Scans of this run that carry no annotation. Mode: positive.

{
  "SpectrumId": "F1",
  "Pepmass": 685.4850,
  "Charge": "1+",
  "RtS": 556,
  "peak_mz": [685.485,405.235,404.233,403.230,103.076],
  "RelativeIntensity": [15.9,2.2,21.8,100.0,8.6]
}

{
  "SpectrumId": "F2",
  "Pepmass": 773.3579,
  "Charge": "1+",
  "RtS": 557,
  "peak_mz": [773.360,492.285,491.282,355.070,299.061,285.009,225.042,195.050,191.073,189.094,167.055,147.101,147.047,145.068,133.086,117.091,104.079,103.076,95.016,91.058,89.060,87.044],
  "RelativeIntensity": [100.0,1.0,4.0,0.5,0.7,0.7,0.9,0.5,0.7,0.6,0.6,4.3,1.9,0.7,1.2,0.6,1.2,17.8,1.6,0.8,1.7,0.7]
}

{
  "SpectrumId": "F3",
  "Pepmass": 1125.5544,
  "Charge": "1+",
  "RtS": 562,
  "peak_mz": [1125.552,447.348,309.278,299.066,255.232,225.046,147.101,147.047,133.088,104.079,103.076,95.017,91.059,89.060,87.045],
  "RelativeIntensity": [100.0,0.7,3.7,1.2,5.4,1.3,7.0,2.1,1.4,3.0,31.5,1.3,1.1,2.7,1.5]
}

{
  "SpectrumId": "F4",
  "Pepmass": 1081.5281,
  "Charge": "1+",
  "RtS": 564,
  "peak_mz": [1081.525,299.066,255.232,225.047,148.107,147.102,147.049,133.086,104.080,103.076,95.016,91.059,89.061,87.045],
  "RelativeIntensity": [100.0,0.8,1.5,1.4,0.9,6.7,2.1,1.3,2.1,29.6,1.7,1.1,2.4,1.2]
}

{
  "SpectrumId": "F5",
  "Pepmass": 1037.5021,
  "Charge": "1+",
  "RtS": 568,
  "peak_mz": [1037.499,447.347,299.062,285.010,225.042,195.051,191.074,148.106,147.101,147.047,133.086,104.079,103.076,95.016,91.058,89.060,87.045,85.077],
  "RelativeIntensity": [100.0,1.2,1.4,1.0,1.9,0.9,0.9,0.9,10.3,2.8,2.3,3.1,43.8,2.2,1.9,3.9,1.3,1.3]
}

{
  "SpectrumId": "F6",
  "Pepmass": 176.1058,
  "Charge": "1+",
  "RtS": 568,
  "peak_mz": [176.106,161.082,160.087,153.090,150.102,149.082,148.087,137.094,137.082,136.085,136.074,135.079,134.071,122.071,120.056,110.072,109.077,109.040,108.068,108.057,107.061,96.069,95.061,94.053,93.045,83.061,82.053,81.045],
  "RelativeIntensity": [75.5,10.3,2.1,6.7,2.1,4.2,3.4,2.6,5.6,10.9,8.4,100.0,51.8,4.3,7.7,5.6,3.2,2.2,10.0,2.9,2.5,3.1,24.0,14.7,7.7,5.0,42.7,2.5]
}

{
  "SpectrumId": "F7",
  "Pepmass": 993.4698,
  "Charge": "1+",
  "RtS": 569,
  "peak_mz": [993.472,359.029,299.061,227.023,225.044,167.055,147.101,147.047,133.086,117.091,104.079,103.076,95.016,91.058,89.060,87.044,85.076,83.061],
  "RelativeIntensity": [100.0,1.5,1.9,1.3,2.2,1.3,12.9,3.4,2.4,2.0,3.1,57.4,3.0,1.5,5.1,2.0,1.4,1.2]
}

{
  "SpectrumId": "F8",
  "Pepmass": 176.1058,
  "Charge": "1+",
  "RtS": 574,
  "peak_mz": [176.106,161.082,153.089,150.103,149.082,148.087,137.094,137.082,136.085,136.074,135.079,134.071,122.071,120.056,110.072,109.077,109.040,108.068,108.057,107.061,97.077,96.069,95.061,94.053,93.045,83.061,82.053,81.045],
  "RelativeIntensity": [69.7,9.8,6.9,2.2,4.6,3.6,2.5,5.5,11.3,6.9,100.0,49.5,3.8,7.2,5.2,3.1,2.3,9.9,2.9,2.5,2.0,3.1,22.2,15.7,7.3,4.5,38.6,2.6]
}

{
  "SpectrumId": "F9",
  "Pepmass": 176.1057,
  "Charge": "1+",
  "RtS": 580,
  "peak_mz": [176.106,161.082,153.090,149.082,148.087,137.094,137.082,136.085,136.074,135.079,134.071,122.071,120.056,110.072,109.077,109.040,108.068,108.057,107.061,96.069,95.061,94.053,93.045,83.061,82.053,81.045],
  "RelativeIntensity": [70.5,9.2,7.2,3.9,2.6,2.4,4.5,9.4,6.5,100.0,50.3,3.3,6.7,3.9,2.7,2.4,9.8,2.3,2.3,2.8,21.6,15.6,7.1,4.4,38.7,2.4]
}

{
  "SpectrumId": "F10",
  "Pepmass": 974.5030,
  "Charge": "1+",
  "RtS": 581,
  "peak_mz": [974.504,447.347,355.070,300.062,299.061,285.010,240.095,239.095,237.079,225.043,221.088,195.053,191.073,167.055,159.104,149.045,147.102,147.047,133.086,117.091,115.076,104.079,103.076,95.016,91.058,89.060,87.045],
  "RelativeIntensity": [3.4,2.0,2.4,2.4,10.8,3.5,3.3,17.9,3.3,4.0,3.0,2.7,4.2,7.6,3.0,2.8,26.6,8.8,4.8,4.3,3.5,4.5,100.0,4.2,6.0,8.4,4.7]
}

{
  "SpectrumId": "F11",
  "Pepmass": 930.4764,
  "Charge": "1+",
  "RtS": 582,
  "peak_mz": [930.475,355.069,311.097,300.062,299.061,285.009,240.096,239.095,237.079,225.043,221.084,207.087,195.050,191.073,167.055,159.101,149.045,147.102,147.047,133.086,117.091,115.076,104.079,103.076,95.016,91.058,89.060,87.045],
  "RelativeIntensity": [3.6,2.1,2.2,2.3,10.0,2.5,3.0,16.4,3.8,3.9,2.8,2.2,2.7,4.5,7.3,2.7,2.2,25.9,10.1,4.3,3.5,3.7,5.0,100.0,4.4,4.6,7.9,3.8]
}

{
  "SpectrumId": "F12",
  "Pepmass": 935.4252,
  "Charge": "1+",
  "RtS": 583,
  "peak_mz": [935.431,359.028,299.062,285.009,225.043,195.050,191.073,167.055,148.105,147.101,147.047,145.068,133.086,117.091,103.076,95.016,91.058,89.060,87.044],
  "RelativeIntensity": [100.0,1.9,4.3,2.3,4.3,1.9,2.2,2.8,2.0,18.1,6.5,1.8,5.2,2.8,90.6,6.2,4.7,9.2,4.1]
}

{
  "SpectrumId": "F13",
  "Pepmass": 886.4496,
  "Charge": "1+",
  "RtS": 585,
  "peak_mz": [886.450,311.098,300.062,299.061,285.009,240.095,239.095,237.079,235.099,225.043,221.085,195.051,191.073,167.055,159.102,147.101,147.047,133.086,117.091,115.076,104.079,103.076,95.016,91.058,89.060,87.044],
  "RelativeIntensity": [3.6,2.4,2.5,8.6,2.1,2.8,14.3,4.4,2.2,3.9,2.5,2.1,4.8,6.1,2.8,23.9,10.7,3.4,2.6,3.9,5.1,100.0,3.6,4.8,6.3,3.0]
}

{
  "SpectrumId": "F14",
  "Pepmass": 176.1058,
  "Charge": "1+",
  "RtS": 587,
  "peak_mz": [176.106,161.082,160.087,153.090,150.102,149.082,148.087,137.095,137.082,136.085,136.074,135.079,134.071,122.071,120.056,110.072,109.077,109.040,108.068,108.057,107.061,96.069,95.061,94.053,93.045,83.061,82.053,81.045],
  "RelativeIntensity": [60.0,8.1,2.3,6.1,2.2,4.3,3.1,2.5,5.6,10.8,7.0,100.0,52.6,3.8,5.5,4.9,3.0,2.3,8.9,2.5,2.6,2.8,18.8,15.7,7.7,3.8,30.6,2.3]
}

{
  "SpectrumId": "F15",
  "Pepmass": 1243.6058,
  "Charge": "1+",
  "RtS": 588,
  "peak_mz": [1243.599,344.980,237.082,225.047,195.053,191.076,147.102,147.048,133.087,112.088,104.080,103.076,95.017,91.058,89.061,87.045],
  "RelativeIntensity": [100.0,1.7,1.7,2.1,1.9,4.1,21.0,2.2,3.7,2.7,5.6,83.0,3.4,1.7,5.4,2.1]
}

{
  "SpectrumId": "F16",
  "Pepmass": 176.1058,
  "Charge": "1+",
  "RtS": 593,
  "peak_mz": [176.106,161.082,153.090,149.082,148.087,137.082,136.085,136.074,135.079,134.071,122.071,120.056,110.072,109.077,108.068,107.061,96.069,95.061,94.053,93.045,83.061,82.053],
  "RelativeIntensity": [67.3,7.7,7.5,3.3,2.5,3.7,8.3,5.0,100.0,46.0,2.8,5.2,3.6,2.3,8.4,2.3,2.5,17.3,13.3,6.0,3.1,32.0]
}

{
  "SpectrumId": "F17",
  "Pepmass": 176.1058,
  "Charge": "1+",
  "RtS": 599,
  "peak_mz": [176.106,161.082,153.089,149.082,148.087,137.082,136.085,136.074,135.079,134.071,122.071,120.056,110.071,109.077,109.040,108.068,107.061,96.069,95.061,94.053,93.045,83.061,82.053],
  "RelativeIntensity": [62.8,8.6,6.4,3.2,2.4,3.6,8.6,4.7,100.0,52.0,2.8,6.2,3.5,2.0,2.2,9.4,2.0,2.4,18.8,15.3,6.8,3.7,34.4]
}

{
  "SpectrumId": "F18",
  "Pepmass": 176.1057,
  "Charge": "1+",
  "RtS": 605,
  "peak_mz": [176.106,161.082,153.090,149.082,148.087,137.082,136.085,136.074,135.079,134.071,122.071,120.056,110.072,109.077,109.040,108.068,108.057,107.061,96.069,95.061,94.053,93.045,83.061,82.053],
  "RelativeIntensity": [57.3,7.1,6.8,3.7,2.2,4.3,9.3,5.6,100.0,49.3,3.1,5.0,3.9,2.2,2.3,7.6,2.1,2.1,2.3,16.0,14.4,6.7,3.2,27.3]
}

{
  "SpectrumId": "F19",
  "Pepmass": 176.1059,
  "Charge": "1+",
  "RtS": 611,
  "peak_mz": [176.106,161.082,153.090,149.082,148.087,137.082,136.085,136.074,135.079,134.071,122.071,120.056,110.072,109.077,109.040,108.068,107.061,96.069,95.061,94.053,93.045,83.061,82.053,81.045],
  "RelativeIntensity": [66.9,7.7,6.2,3.6,2.7,4.1,8.7,5.8,100.0,47.3,3.1,6.0,3.8,2.4,2.0,9.0,2.2,2.7,19.7,15.5,6.6,3.4,34.5,2.0]
}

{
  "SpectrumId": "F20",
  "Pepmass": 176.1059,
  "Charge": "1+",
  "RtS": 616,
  "peak_mz": [176.106,161.082,153.090,149.082,148.087,137.082,136.085,136.074,135.079,134.071,122.071,120.056,110.072,109.077,109.040,108.068,96.069,95.061,94.053,93.045,83.061,82.053],
  "RelativeIntensity": [72.0,8.3,6.8,3.5,2.6,3.8,8.8,4.9,100.0,46.8,2.6,6.0,3.5,2.1,2.2,8.9,2.8,19.6,13.3,6.2,3.5,36.3]
}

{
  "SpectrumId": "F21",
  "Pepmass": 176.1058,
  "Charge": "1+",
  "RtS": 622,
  "peak_mz": [176.106,161.082,153.090,149.082,148.087,137.082,136.085,136.074,135.079,134.071,122.071,120.056,110.072,109.077,109.040,108.068,96.069,95.061,94.053,93.045,83.061,82.053],
  "RelativeIntensity": [65.2,8.3,7.1,3.1,2.6,4.0,8.3,5.4,100.0,47.2,2.9,5.6,3.7,2.4,2.1,8.7,2.8,18.9,13.4,6.6,3.3,32.8]
}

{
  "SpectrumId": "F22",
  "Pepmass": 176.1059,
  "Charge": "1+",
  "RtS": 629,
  "peak_mz": [176.106,161.082,160.087,153.090,149.082,148.087,137.094,137.082,136.085,136.074,135.079,134.071,122.071,120.056,110.072,109.077,109.040,108.069,108.057,107.061,96.069,95.061,94.053,93.045,83.061,82.053,81.045],
  "RelativeIntensity": [68.8,8.2,2.1,6.9,3.9,2.9,2.3,4.9,10.6,6.1,100.0,47.8,3.6,5.7,4.7,3.0,2.2,8.2,2.1,2.8,2.7,19.3,13.9,6.9,3.6,32.4,2.1]
}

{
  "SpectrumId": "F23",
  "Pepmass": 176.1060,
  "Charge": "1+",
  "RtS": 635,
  "peak_mz": [176.106,161.082,153.089,150.103,149.082,148.087,137.095,137.082,136.085,136.074,135.079,134.071,122.071,120.056,110.072,109.077,109.040,108.068,108.057,107.061,97.077,96.069,95.061,94.053,93.045,83.061,82.053,81.045],
  "RelativeIntensity": [64.0,9.0,6.2,2.1,4.3,2.9,2.4,4.8,10.0,6.5,100.0,53.7,3.5,6.9,4.3,2.9,2.2,9.6,2.1,2.7,2.1,2.8,21.0,15.7,7.5,3.9,34.6,2.3]
}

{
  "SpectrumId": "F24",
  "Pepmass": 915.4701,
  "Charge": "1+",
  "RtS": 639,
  "peak_mz": [447.356,299.067,227.025,225.046,167.058,147.101,147.047,133.088,117.092,104.079,103.076,95.017,91.058,89.060,87.046],
  "RelativeIntensity": [2.7,4.3,3.1,6.5,2.4,19.9,6.6,4.2,2.7,5.1,100.0,6.4,4.7,8.7,4.0]
}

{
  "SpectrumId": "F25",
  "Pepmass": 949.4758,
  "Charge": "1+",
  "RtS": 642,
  "peak_mz": [949.468,539.313,447.354,299.067,225.046,147.102,147.049,133.086,104.080,103.076,95.017,91.059,89.061,87.045],
  "RelativeIntensity": [12.9,2.5,2.9,4.7,6.9,19.9,5.3,6.0,4.6,100.0,3.7,3.8,11.5,2.8]
}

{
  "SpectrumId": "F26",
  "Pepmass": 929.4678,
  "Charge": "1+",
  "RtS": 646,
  "peak_mz": [495.284,363.204,299.067,225.046,147.101,147.049,133.088,104.080,103.076,95.017,89.060],
  "RelativeIntensity": [2.2,3.8,4.4,4.3,18.0,5.6,4.8,5.6,100.0,5.4,9.6]
}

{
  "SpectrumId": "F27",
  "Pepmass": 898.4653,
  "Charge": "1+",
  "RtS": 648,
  "peak_mz": [898.458,888.619,885.825,883.440,875.447,875.115,873.238,872.629,872.448,866.627,863.856,858.436,539.310,495.286,451.258,407.230,363.200,319.176,309.285,226.954,225.046,158.966,147.104,104.080,103.076,90.978,89.061,87.045],
  "RelativeIntensity": [13.9,2.8,2.5,2.7,2.4,2.5,5.9,5.1,7.7,3.6,2.4,3.4,3.3,3.3,3.5,2.4,5.4,3.5,7.9,9.2,2.8,3.5,14.9,7.4,100.0,5.9,6.7,2.9]
}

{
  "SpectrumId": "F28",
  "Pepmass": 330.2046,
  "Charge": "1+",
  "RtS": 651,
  "peak_mz": [230.144,208.127,207.124,196.021,166.119,166.098,165.114,148.089,125.092,125.072,124.087,83.061],
  "RelativeIntensity": [11.6,12.0,100.0,7.9,6.5,16.5,83.5,12.5,5.2,2.9,87.1,8.5]
}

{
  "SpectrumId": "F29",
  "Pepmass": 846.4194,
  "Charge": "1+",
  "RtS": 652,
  "peak_mz": [787.430,437.358,226.952,225.045,158.966,147.103,108.012,104.079,103.076,90.978,89.061],
  "RelativeIntensity": [6.6,5.6,14.4,6.0,7.8,12.6,5.1,5.0,100.0,22.3,6.5]
}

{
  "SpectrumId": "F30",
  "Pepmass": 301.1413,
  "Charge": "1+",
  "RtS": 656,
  "peak_mz": [301.140,297.891,287.912,277.909,269.897,267.883,256.892,255.906,239.890,238.880,237.896,236.898,235.876,221.878,218.871,211.895,209.879,155.977,151.942,112.003,76.996],
  "RelativeIntensity": [31.3,53.6,8.1,5.9,100.0,9.1,6.0,6.4,53.0,7.4,21.7,7.1,6.5,8.6,6.6,8.1,35.1,8.3,11.5,4.6,4.7]
}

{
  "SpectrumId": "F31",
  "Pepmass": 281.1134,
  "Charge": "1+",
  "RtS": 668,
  "peak_mz": [276.907,259.895,257.879,241.883,237.087,236.879,235.966,234.965,232.914,231.899,226.898,224.882,220.083,219.076,218.871,216.954,214.904,213.891,208.883,193.097,193.064,175.053,147.056,120.982,107.072,102.971,89.060,84.960],
  "RelativeIntensity": [9.9,43.4,4.9,19.9,37.8,36.1,4.5,30.8,7.7,61.2,3.9,4.5,10.8,100.0,8.2,15.5,4.7,4.3,21.0,32.7,4.2,9.5,5.0,4.2,28.6,9.2,36.5,44.8]
}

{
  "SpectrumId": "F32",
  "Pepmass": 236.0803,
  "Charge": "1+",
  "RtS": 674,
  "peak_mz": [236.084,231.937,228.912,226.896,219.933,214.926,214.089,213.922,206.981,203.938,201.923,183.912,181.065,181.040,173.082,169.933,163.030,159.068,159.035,155.976,155.070,131.976,119.003,115.965,113.964,111.045,90.978,84.960],
  "RelativeIntensity": [42.7,16.1,4.7,2.5,8.4,8.0,11.7,100.0,2.6,15.9,21.3,15.2,5.2,2.6,2.8,18.0,18.5,3.6,2.2,4.3,28.0,6.5,2.2,5.0,9.3,2.4,2.6,12.9]
}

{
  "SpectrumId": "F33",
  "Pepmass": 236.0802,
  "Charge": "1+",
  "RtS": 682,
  "peak_mz": [236.080,231.933,226.898,219.933,217.111,214.926,214.898,214.086,213.923,213.893,208.886,203.941,201.923,185.931,183.912,169.933,163.030,155.977,155.072,131.976,113.964,84.961],
  "RelativeIntensity": [19.9,18.5,7.5,9.9,2.1,8.4,2.1,7.8,100.0,4.7,2.1,23.3,26.0,2.7,19.1,19.2,7.7,5.1,16.8,5.4,9.2,7.8]
}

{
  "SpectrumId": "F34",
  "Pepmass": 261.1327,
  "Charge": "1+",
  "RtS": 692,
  "peak_mz": [261.132,256.890,256.854,255.923,244.242,238.881,237.912,237.887,234.885,226.896,224.902,217.110,206.891,173.081,155.977,155.070,149.024,131.976,113.965,113.061,111.046,89.061,84.961],
  "RelativeIntensity": [62.6,25.5,10.4,7.3,5.4,6.2,40.6,8.5,5.0,7.9,26.2,5.0,8.6,32.3,6.0,100.0,16.4,8.4,8.4,4.9,20.0,7.6,33.5]
}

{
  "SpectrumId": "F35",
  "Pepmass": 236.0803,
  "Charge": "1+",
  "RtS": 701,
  "peak_mz": [236.080,231.933,219.934,214.923,214.088,213.926,203.938,201.926,185.930,183.912,173.083,169.933,163.030,155.070,84.961],
  "RelativeIntensity": [19.5,20.3,8.7,8.4,3.7,100.0,19.2,27.4,4.9,19.7,3.5,13.8,6.4,12.2,3.6]
}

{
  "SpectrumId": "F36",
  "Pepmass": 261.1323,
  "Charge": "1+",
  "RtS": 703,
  "peak_mz": [261.133,256.888,256.854,255.921,239.974,239.888,238.933,237.912,226.898,224.900,206.890,205.125,173.083,155.072,149.025,120.983,116.054,111.045,102.971,84.960,83.050],
  "RelativeIntensity": [65.3,20.4,7.8,13.7,6.2,5.9,7.7,49.4,5.7,7.6,5.8,6.1,29.7,100.0,20.2,5.8,7.1,16.1,5.0,48.1,6.0]
}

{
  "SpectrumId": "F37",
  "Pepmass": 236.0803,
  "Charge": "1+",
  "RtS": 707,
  "peak_mz": [231.933,219.933,214.926,214.088,213.926,213.903,203.938,201.923,185.931,183.912,173.083,169.933,163.030,155.072,111.045,84.961],
  "RelativeIntensity": [19.2,8.8,7.1,3.7,100.0,6.9,20.5,25.7,5.0,20.5,4.3,16.8,4.9,12.9,2.0,4.8]
}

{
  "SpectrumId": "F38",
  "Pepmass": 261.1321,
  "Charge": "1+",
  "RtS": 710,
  "peak_mz": [261.132,256.884,256.854,255.923,239.935,239.887,237.908,173.084,156.075,155.070,149.025,144.923,129.056,116.054,111.045,102.972,89.061,89.018,84.961,84.956,83.051],
  "RelativeIntensity": [44.3,6.9,8.9,5.3,6.7,7.7,40.7,26.6,8.6,100.0,7.7,4.4,7.7,5.9,9.6,6.1,4.4,4.4,37.5,8.1,4.9]
}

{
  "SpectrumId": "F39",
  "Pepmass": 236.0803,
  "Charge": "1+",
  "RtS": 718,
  "peak_mz": [236.080,231.933,219.937,214.927,214.089,213.922,203.938,201.922,186.938,185.930,183.912,173.083,169.935,163.030,155.070,84.961],
  "RelativeIntensity": [15.2,18.5,11.2,6.8,5.2,100.0,17.2,21.7,2.1,5.9,19.2,2.1,15.5,6.4,12.1,2.2]
}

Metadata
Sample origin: Homo sapiens
MS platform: Q Exactive
Study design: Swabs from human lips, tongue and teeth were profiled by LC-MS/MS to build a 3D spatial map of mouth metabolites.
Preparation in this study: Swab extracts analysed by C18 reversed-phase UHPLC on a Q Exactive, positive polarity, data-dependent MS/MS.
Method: C18 RP-UHPLC, Q Exactive, positive mode
Material: mouth swab
Dataset: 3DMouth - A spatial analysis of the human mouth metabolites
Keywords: Human, Swab, Mouth, Teeth
